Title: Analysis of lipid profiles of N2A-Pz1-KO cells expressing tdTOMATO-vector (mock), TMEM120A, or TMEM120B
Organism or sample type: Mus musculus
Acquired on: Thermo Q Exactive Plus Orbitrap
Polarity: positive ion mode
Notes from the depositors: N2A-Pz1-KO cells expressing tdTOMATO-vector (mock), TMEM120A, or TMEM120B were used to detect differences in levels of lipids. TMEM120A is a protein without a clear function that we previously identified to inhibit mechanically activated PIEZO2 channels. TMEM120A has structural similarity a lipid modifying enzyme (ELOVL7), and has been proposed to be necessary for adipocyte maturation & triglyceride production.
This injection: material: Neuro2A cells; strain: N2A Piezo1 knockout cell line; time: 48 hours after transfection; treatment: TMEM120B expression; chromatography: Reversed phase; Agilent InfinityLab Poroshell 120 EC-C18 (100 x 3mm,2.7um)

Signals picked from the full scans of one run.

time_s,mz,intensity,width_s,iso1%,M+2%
735,377.3015,1.1e5,8,-,-
735,898.2709,9.5e4,16,-,-
735,802.6520,8.7e4,7,-,-
735,385.3306,8.5e4,18,-,-
735,905.5141,8.3e4,20,-,-
735,398.2320,8.2e4,26,-,-
736,676.4901,5.2e5,14,41,-
736,504.4404,2.4e5,16,35,-
736,352.3204,1.9e5,11,21,-
736,797.2649,1.9e5,15,-,-
736,827.5460,1.2e5,16,-,-
736,544.4565,2.9e5,12,-,-
736,337.1042,2.0e5,13,-,-
736,720.2329,1.7e5,10,-,-
736,367.3564,1.6e5,13,-,-
736,355.3201,1.4e5,9,-,-
736,411.2449,1.2e5,12,-,-
737,748.5473,7.6e5,10,45,-
737,365.3019,7.2e5,11,-,-
737,530.4409,6.8e5,14,-,-
737,729.5053,2.1e5,13,-,-
737,383.3149,2.0e5,12,29,-
737,340.3561,1.9e5,9,-,-
737,330.2456,1.7e5,10,-,-
737,778.5220,1.4e5,14,43,-
737,560.4514,1.3e5,10,39,-
737,384.3828,1.2e5,13,-,-
737,536.4432,1.2e5,9,-,-
737,698.4721,1.1e5,12,54,-
737,385.2731,1.1e5,11,-,-
737,883.5323,8.3e4,11,-,-
737,367.2601,5.3e5,9,31,-
737,934.6388,4.2e5,9,54,22
737,516.4252,2.0e5,15,-,-
737,474.3782,1.7e5,11,-,-
737,855.5410,1.6e5,37,-,-
737,390.3207,1.3e5,22,-,-
737,409.3090,8.4e4,9,-,-
738,368.3515,2.2e5,11,-,-
738,770.5292,1.8e5,8,56,-
738,896.2551,1.6e5,13,-,-
738,793.3230,1.1e5,17,-,-
738,443.3036,8.4e4,26,-,-
738,874.2731,4.9e5,25,-,-
738,826.5426,2.6e5,12,-,-
738,516.4040,1.8e5,13,39,-
738,831.4979,1.4e5,17,42,-
738,437.2867,1.2e5,13,-,-
738,420.4039,1.1e5,12,-,-
738,698.1886,9.6e4,8,-,-
738,337.2732,9.0e4,17,-,-
738,494.4561,8.4e4,8,-,-
739,489.3973,3.1e5,11,-,-
739,843.5134,2.9e5,14,-,-
739,821.5311,1.8e5,14,-,-
739,390.3357,1.6e5,8,-,-
739,545.4597,8.8e4,13,-,-
740,738.5269,5.7e5,12,54,12
740,345.2782,2.4e5,10,29,-
740,531.4443,2.4e5,14,-,-
740,721.5003,1.6e5,10,-,-
740,838.5579,7.3e5,14,56,19
740,549.4869,5.1e5,12,34,-
740,336.3255,4.2e5,12,28,-
740,430.3884,3.0e5,13,-,-
740,566.4536,2.4e5,12,37,-
740,413.4459,2.2e5,12,33,-
740,417.3355,1.7e5,16,-,-
740,427.4615,1.6e5,11,-,-
741,875.2766,1.8e5,29,-,-
741,822.5344,8.8e4,16,-,-
741,676.2066,8.7e4,9,-,-
741,743.4821,2.1e5,11,44,-
741,844.5168,1.7e5,12,-,-
742,900.5583,2.2e5,17,56,-
742,455.4564,1.5e5,11,37,-
742,413.3618,1.3e5,13,-,-
742,431.3918,1.0e5,11,-,-
742,712.5119,8.4e4,20,-,-
743,355.2576,2.6e5,9,19,-
743,435.3437,1.6e5,12,-,-
743,961.3778,1.5e5,34,-,-
743,952.5742,1.4e5,22,-,-
743,510.4873,9.5e4,11,-,-
743,469.4721,9.3e4,12,-,-
743,857.5135,4.9e5,12,50,-
743,756.4773,2.1e5,12,45,-
743,879.4956,1.2e5,9,-,-
743,642.4352,1.1e5,10,-,-
743,359.3513,1.1e5,11,-,-
743,381.3331,1.0e5,10,-,-
743,903.4956,9.5e4,10,58,-
743,919.3307,8.8e4,34,-,-
744,379.3175,2.8e5,10,27,-
744,881.5137,5.5e5,8,39,-
744,599.5025,5.2e5,12,40,10
744,339.3251,5.1e5,11,27,-
744,837.5380,9.6e4,12,-,-
745,835.5314,5.1e5,21,-,-
745,859.5326,4.1e5,10,57,-
745,703.9090,2.5e5,7,81,-
745,904.5509,2.4e5,16,52,-
745,714.9000,1.6e5,6,74,-
745,773.5324,1.6e5,15,-,-
745,534.4721,8.8e4,18,-,-
745,795.5135,1.7e5,13,-,-
746,802.5190,3.3e5,21,72,32
746,339.3080,3.2e5,18,-,-
746,884.5749,2.5e5,27,21,-
746,388.3523,1.3e5,11,-,-
746,953.5776,9.1e4,22,-,-
747,493.4074,3.3e5,23,16,17
747,450.3571,1.8e5,24,-,-
747,602.4983,1.3e5,17,-,-
747,378.3359,8.9e4,12,-,-
747,655.6336,8.4e4,9,-,-
747,830.5754,2.5e5,11,49,-
747,373.3781,2.2e5,9,-,-
747,343.2600,2.0e5,18,26,-
747,723.5162,1.2e5,12,-,-
747,639.4780,1.2e5,13,-,-
747,704.9123,8.6e4,10,-,-
748,847.6022,4.7e5,10,-,-
748,808.5108,4.1e5,13,59,-
748,926.5739,3.3e5,11,60,-
748,755.5209,1.2e5,12,-,-
748,717.5529,1.7e5,12,48,-
748,522.4420,1.6e5,19,-,-
748,782.4929,1.4e5,17,-,-
749,478.3672,3.6e5,11,41,-
749,702.5059,3.3e5,19,-,-
749,793.4957,8.3e4,13,-,-
749,465.3761,5.0e5,21,-,-
749,638.4745,3.1e5,12,-,-
749,909.5333,2.2e5,8,-,-
749,1182.7536,1.9e5,11,46,-
749,762.5633,1.5e5,11,45,-
749,602.8714,1.3e5,8,40,-
749,931.5304,9.4e4,11,-,-
749,610.5758,8.4e4,11,-,-
750,760.5111,8.2e5,15,44,-
750,313.2731,3.9e5,16,22,-
750,640.5863,2.1e5,12,-,-
750,848.6056,2.0e5,12,-,-
750,929.5112,2.0e5,8,58,-
750,523.4713,1.7e5,13,44,-
750,890.6550,1.6e5,10,57,-
750,591.3787,4.7e5,9,54,-
750,362.3410,1.3e5,12,39,-
750,477.3681,8.7e4,24,-,-
751,791.3062,5.5e5,32,34,-
751,697.5241,4.0e5,10,40,-
751,1181.7504,2.5e5,11,-,-
751,576.4826,2.3e5,11,-,-
751,602.3696,2.0e5,7,26,-
751,703.5091,1.7e5,16,-,-
751,840.5736,1.5e5,19,-,-
751,755.5549,4.9e5,15,47,-
752,534.4873,1.4e5,12,-,-
752,548.5030,1.2e5,13,-,-
752,379.3563,1.2e5,18,-,-
752,397.3671,1.0e5,19,-,-
752,586.4669,8.3e4,14,-,-
752,722.4951,1.7e5,10,45,-
752,649.5180,1.1e5,12,-,-
752,762.5981,9.4e4,15,-,-
753,354.3723,1.1e5,11,-,-
753,782.5893,9.2e4,11,-,-
753,641.5898,8.4e4,13,-,-
753,599.4272,1.9e5,10,38,-
754,705.9258,4.7e5,10,79,-
754,397.3822,3.1e5,12,36,-
754,732.5248,1.9e5,13,-,-
754,758.5801,1.4e5,11,-,-
754,841.5781,9.3e4,19,-,-
754,322.2816,8.6e4,20,-,-
754,744.5662,8.4e4,7,-,-
754,742.5599,6.0e5,11,-,-
754,594.4720,5.3e5,11,-,-
754,834.5268,4.5e5,13,-,-
754,786.6300,2.3e5,10,50,-
754,772.5170,2.0e5,15,-,-
754,355.3351,1.7e5,15,33,-
754,840.5223,1.7e5,16,-,-
754,821.6083,1.0e5,16,-,-
754,569.5405,1.0e5,12,-,-
754,752.5409,9.9e4,25,-,-
754,466.3795,9.0e4,23,-,-
755,628.4562,2.9e5,10,47,-
755,327.3444,2.0e5,10,-,-
755,751.5386,1.0e5,13,-,-
755,321.2782,3.6e5,17,-,-
755,536.5029,2.4e5,13,-,-
755,445.3668,1.9e5,13,-,-
755,614.3813,1.8e5,11,75,-
755,631.4494,1.5e5,12,-,-
755,388.3778,1.4e5,11,-,-
755,713.5095,1.2e5,13,-,-
756,731.5210,3.1e5,15,-,-
756,743.5633,2.8e5,10,-,-
